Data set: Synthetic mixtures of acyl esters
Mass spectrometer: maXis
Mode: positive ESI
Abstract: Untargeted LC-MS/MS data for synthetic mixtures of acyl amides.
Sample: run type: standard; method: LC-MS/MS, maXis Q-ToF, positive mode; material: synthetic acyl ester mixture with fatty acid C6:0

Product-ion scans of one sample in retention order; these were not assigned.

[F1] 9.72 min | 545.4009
545.285 4
545.403 100

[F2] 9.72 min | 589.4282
587.504 7
589.426 100

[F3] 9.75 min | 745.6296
251.122 1
291.233 2
477.395 4
478.393 3
745.630 100

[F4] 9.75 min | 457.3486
403.207 4
457.348 100

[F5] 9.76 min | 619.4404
331.957 3
475.996 4
477.990 7
540.006 7
616.535 6
617.419 5
617.459 4
619.439 100

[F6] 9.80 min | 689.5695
347.293 13
348.294 4
365.266 80
366.271 16
687.549 7
689.571 100

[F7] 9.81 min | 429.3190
427.306 13
429.318 100

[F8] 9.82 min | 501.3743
501.376 100

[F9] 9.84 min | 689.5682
267.194 4
347.293 16
365.268 79
366.266 17
689.569 100

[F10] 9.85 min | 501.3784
501.270 5
501.375 100

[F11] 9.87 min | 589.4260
588.395 6
589.314 5
589.429 100
589.512 41

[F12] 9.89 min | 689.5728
234.182 8
237.109 8
329.157 10
365.268 35
687.529 8
689.582 100

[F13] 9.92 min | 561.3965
559.381 7
561.399 100

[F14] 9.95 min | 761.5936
307.188 31
591.458 9
759.650 58
761.593 100

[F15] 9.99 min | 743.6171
303.233 1
305.247 1
345.275 2
347.294 1
348.288 1
419.313 12
420.315 4
421.332 12
422.332 3
463.377 1
477.393 2
627.535 12
628.537 6
629.539 1
630.540 1
701.573 1
743.619 100

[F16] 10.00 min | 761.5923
307.189 33
308.194 6
591.463 5
645.512 3
759.646 21
761.594 100

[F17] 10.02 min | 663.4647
309.126 5
661.459 6
661.578 63
663.467 100

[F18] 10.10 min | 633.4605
631.578 5
633.456 100

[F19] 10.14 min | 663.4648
223.096 6
265.255 11
661.444 5
661.537 6
663.465 100

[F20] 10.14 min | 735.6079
619.531 14
620.533 5
731.619 10
732.620 100
733.624 40
735.613 40

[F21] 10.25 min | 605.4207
603.421 11
605.421 100

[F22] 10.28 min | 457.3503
457.351 100

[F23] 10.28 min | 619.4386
477.991 5
540.003 7
617.432 3
617.472 3
619.438 100

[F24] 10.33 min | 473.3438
471.330 14
473.347 100

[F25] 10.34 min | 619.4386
477.984 6
540.011 6
617.409 3
617.543 4
619.437 100

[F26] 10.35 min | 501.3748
501.295 5
501.374 100

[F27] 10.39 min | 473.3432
163.079 4
471.306 6
473.344 100

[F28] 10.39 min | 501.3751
501.375 100

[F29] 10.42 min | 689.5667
195.100 4
233.117 3
407.311 8
573.490 12
574.487 3
689.571 100

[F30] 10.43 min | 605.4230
603.411 21
603.535 34
605.423 100
